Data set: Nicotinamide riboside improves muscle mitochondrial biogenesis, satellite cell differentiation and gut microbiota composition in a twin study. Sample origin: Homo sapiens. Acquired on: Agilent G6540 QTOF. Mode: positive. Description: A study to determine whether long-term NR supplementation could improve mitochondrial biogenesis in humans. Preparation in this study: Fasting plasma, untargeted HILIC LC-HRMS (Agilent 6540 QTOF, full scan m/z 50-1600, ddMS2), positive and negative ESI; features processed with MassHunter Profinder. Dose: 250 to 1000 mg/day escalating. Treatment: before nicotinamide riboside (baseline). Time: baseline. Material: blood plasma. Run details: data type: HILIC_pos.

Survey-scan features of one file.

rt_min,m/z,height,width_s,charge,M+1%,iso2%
9.07,185.118,3.9e2,7,-,-,-
9.08,237.233,6.4e2,5,-,-,-
9.08,540.443,3.9e2,7,-,-,-
9.09,322.287,5.6e2,7,-,-,-
9.10,122.054,1.3e3,5,-,-,-
9.10,165.112,4.9e2,13,-,-,-
9.10,84.960,4.8e2,28,-,-,-
9.12,136.112,8.1e2,10,-,-,-
9.12,496.420,7.1e2,11,-,-,-
9.13,225.132,7.1e2,24,-,-,-
9.13,218.983,6.4e2,11,-,-,-
9.13,123.055,6.0e2,15,-,-,-
9.15,244.193,8.0e2,6,-,-,-
9.15,193.142,6.6e2,16,-,-,-
9.15,124.038,5.1e2,11,-,-,-
9.15,369.382,3.9e2,16,-,-,-
9.16,147.055,4.3e2,4,-,-,-
9.18,380.335,4.7e2,21,-,-,-
9.18,234.956,4.6e2,6,-,-,-
9.19,340.349,7.9e2,5,-,-,-
9.19,708.508,5.2e2,6,-,-,-
9.19,393.291,4.9e2,15,-,-,-
9.19,195.186,3.8e2,5,-,-,-
9.20,226.179,5.8e2,4,-,-,-
9.21,109.076,1.4e3,13,-,-,-
9.21,513.418,3.8e2,13,-,-,-
9.21,142.950,3.8e2,8,-,-,-
9.25,227.173,6.3e2,10,-,-,-
9.25,103.050,4.1e2,4,-,-,-
9.26,439.382,4.7e2,21,-,-,-
9.26,152.948,4.4e2,12,-,-,-
9.27,136.931,4.4e2,18,-,-,-
9.28,142.098,7.4e2,9,-,-,-
9.28,243.287,4.0e2,4,-,-,-
9.29,212.143,5.6e2,25,-,-,-
9.30,600.467,4.9e2,15,-,-,-
9.31,452.392,5.8e2,13,-,-,-
9.32,199.130,6.1e2,13,-,-,-
9.32,143.117,6.0e2,15,-,-,-
9.33,145.984,6.5e2,10,-,-,-
9.34,227.176,5.6e2,9,-,-,-
9.35,336.325,6.7e2,16,-,-,-
9.35,358.368,4.7e2,23,-,-,-
9.36,177.957,6.2e2,15,-,-,-
9.37,272.232,5.2e2,16,-,-,-
9.37,316.325,4.6e2,6,-,-,-
9.37,556.440,4.3e2,26,-,-,-
9.37,150.112,3.8e2,5,-,-,-
9.38,322.285,4.6e2,15,-,-,-
9.39,218.983,6.2e2,4,-,-,-
9.41,235.092,6.7e2,17,-,-,-
9.41,428.383,4.3e2,21,-,-,-
9.41,275.935,3.8e2,8,-,-,-
9.42,239.149,4.7e2,16,-,-,-
9.43,239.080,6.0e2,12,-,-,-
9.43,226.159,4.9e2,8,-,-,-
9.43,227.157,4.3e2,5,-,-,-
9.44,193.929,8.1e2,4,-,-,-
9.44,218.986,6.2e2,13,-,-,-
9.45,279.160,4.6e2,11,-,-,-
9.46,211.086,5.1e2,9,-,-,-
9.46,366.371,4.4e2,7,-,-,-
9.47,195.186,5.2e2,18,-,-,-
9.47,227.173,5.0e2,5,-,-,-
9.47,271.918,4.4e2,4,-,-,-
9.49,137.070,5.1e2,2,-,-,-
9.50,90.935,4.9e2,9,-,-,-
9.50,226.181,4.8e2,7,-,-,-
9.50,340.351,4.5e2,10,-,-,-
9.51,235.095,6.1e2,6,-,-,-
9.51,413.267,4.6e2,32,-,-,-
9.54,203.064,4.4e2,8,-,-,-
9.54,251.185,4.0e2,20,-,-,-
9.55,143.118,6.1e2,15,-,-,-
9.55,178.121,4.6e2,6,-,-,-
9.55,266.222,4.0e2,6,-,-,-
9.56,393.291,5.1e2,17,-,-,-
9.56,193.932,4.1e2,7,-,-,-
9.57,336.323,5.9e2,16,-,-,-
9.57,123.055,4.8e2,14,-,-,-
9.57,452.391,4.6e2,3,-,-,-
9.57,380.339,4.2e2,6,-,-,-
9.58,229.199,6.1e2,24,-,-,-
9.59,675.676,4.9e2,33,-,-,-
9.59,424.361,4.6e2,18,-,-,-
9.60,325.201,4.4e2,14,-,-,-
9.61,243.288,5.0e2,22,-,-,-
9.61,239.081,3.8e2,5,-,-,-
9.62,408.365,5.7e2,4,-,-,-
9.62,157.170,5.7e2,9,-,-,-
9.62,124.039,4.5e2,7,-,-,-
9.62,148.111,4.4e2,10,-,-,-
9.63,322.285,5.3e2,5,-,-,-
9.63,199.142,5.0e2,5,-,-,-
9.63,113.132,4.2e2,6,-,-,-
9.63,133.075,4.0e2,4,-,-,-
9.65,112.039,8.2e2,10,-,-,-
9.66,382.379,9.5e2,36,-,-,-
9.66,570.456,5.8e2,7,-,-,-
9.67,496.419,5.5e2,16,-,-,-
9.67,709.512,4.4e2,26,-,-,-
9.67,380.336,4.2e2,18,-,-,-
9.67,218.983,4.2e2,12,-,-,-
9.68,177.958,5.6e2,6,-,-,-
9.68,226.184,4.6e2,4,-,-,-
9.68,275.935,4.1e2,12,-,-,-
9.68,203.066,4.0e2,11,-,-,-
9.69,408.370,4.6e2,7,-,-,-
9.69,178.123,4.4e2,10,-,-,-
9.70,111.055,5.1e2,5,-,-,-
9.71,141.959,9.9e2,7,-,-,-
9.72,145.076,5.6e2,10,-,-,-
9.73,139.050,5.0e2,7,-,-,-
9.75,336.324,6.9e2,17,-,-,-
9.75,358.367,5.5e2,9,-,-,-
9.76,272.232,4.7e2,10,-,-,-
9.76,235.093,4.3e2,18,-,-,-
9.80,193.142,7.9e2,5,-,-,-
9.80,556.441,5.3e2,15,-,-,-
9.80,218.983,4.3e2,10,-,-,-
9.80,174.953,4.3e2,4,-,-,-
9.81,103.050,4.6e2,46,-,-,-
9.81,496.425,4.1e2,5,-,-,-
9.81,266.221,3.8e2,7,-,-,-
9.81,527.434,3.8e2,7,-,-,-
9.82,325.203,4.1e2,9,-,-,-
9.82,393.293,4.0e2,3,-,-,-
9.84,226.180,6.9e2,10,-,-,-
9.85,227.176,7.0e2,21,-,-,-
9.85,512.414,4.8e2,9,-,-,-
9.86,182.985,1.5e3,21,-,-,-
9.86,90.935,5.7e2,6,-,-,-
9.86,229.199,5.2e2,19,-,-,-
9.86,124.039,5.1e2,8,-,-,-
9.87,111.055,4.6e2,12,-,-,-
9.87,364.339,4.2e2,24,-,-,-
9.88,424.364,5.7e2,18,-,-,-
9.88,212.144,5.5e2,10,-,-,-
9.90,312.362,5.0e2,19,-,-,-
9.92,394.165,1.3e3,51,-,-,-
9.92,182.138,4.5e2,19,-,-,-
9.92,152.946,3.9e2,5,-,-,-
9.92,350.322,3.9e2,6,-,-,-
9.93,193.141,7.7e2,7,-,-,-
9.93,203.063,4.4e2,20,-,-,-
9.93,316.321,4.3e2,17,-,-,-
9.94,123.055,5.5e2,8,-,-,-
9.94,393.291,5.1e2,18,-,-,-
9.95,199.129,5.1e2,9,-,-,-
9.95,162.124,4.9e2,3,-,-,-
9.98,372.350,4.7e2,5,-,-,-
9.99,256.173,5.5e2,4,-,-,-
9.99,146.081,3.9e2,6,-,-,-
10.00,358.365,5.7e2,18,-,-,-
10.00,369.382,4.9e2,3,-,-,-
10.00,145.985,4.6e2,16,-,-,-
10.01,239.084,5.6e2,24,-,-,-
10.01,193.930,4.3e2,16,-,-,-
10.01,284.294,4.3e2,7,-,-,-
10.01,157.169,4.2e2,15,-,-,-
10.04,336.324,6.8e2,24,-,-,-
10.04,309.230,4.9e2,12,-,-,-
10.04,124.040,4.2e2,9,-,-,-
10.05,614.484,4.5e2,15,-,-,-
10.06,119.089,1.3e3,77,-,-,-
10.06,435.322,9.6e2,60,-,-,-
10.07,438.378,7.6e2,37,1,35,-
10.07,199.132,7.0e2,9,-,-,-
10.07,223.117,5.0e2,6,-,-,-
10.07,428.337,4.6e2,51,-,-,-
10.07,380.336,3.9e2,10,-,-,-
10.08,256.174,5.4e2,8,-,-,-
10.08,177.958,4.6e2,18,-,-,-
10.09,424.361,4.1e2,6,-,-,-
10.09,229.199,4.0e2,4,-,-,-
10.10,512.416,5.3e2,15,-,-,-
10.10,570.455,4.5e2,7,-,-,-
10.11,279.159,9.8e2,8,-,-,-
10.11,496.421,5.9e2,8,-,-,-
10.11,59.060,4.4e2,4,-,-,-
10.13,452.395,5.4e2,15,-,-,-
10.13,322.288,5.3e2,5,-,-,-
10.13,111.055,5.0e2,21,-,-,-
10.13,540.445,4.0e2,56,-,-,-
10.13,369.383,3.8e2,5,-,-,-
10.14,195.185,6.7e2,2,-,-,-
10.14,408.368,5.7e2,9,-,-,-
10.14,316.322,5.3e2,4,-,-,-
10.15,251.184,8.3e2,8,-,-,-
10.15,147.055,4.4e2,6,-,-,-
10.16,413.266,5.0e2,15,-,-,-
10.18,110.059,4.5e2,6,-,-,-
10.18,243.288,4.4e2,6,-,-,-
10.18,358.368,3.7e2,20,-,-,-
10.19,279.157,5.7e2,6,-,-,-
10.19,166.121,4.6e2,16,-,-,-
10.19,214.253,3.7e2,12,-,-,-
10.20,419.315,4.4e2,29,-,-,-
10.21,273.254,5.8e2,14,-,-,-
10.21,261.937,4.8e2,5,-,-,-
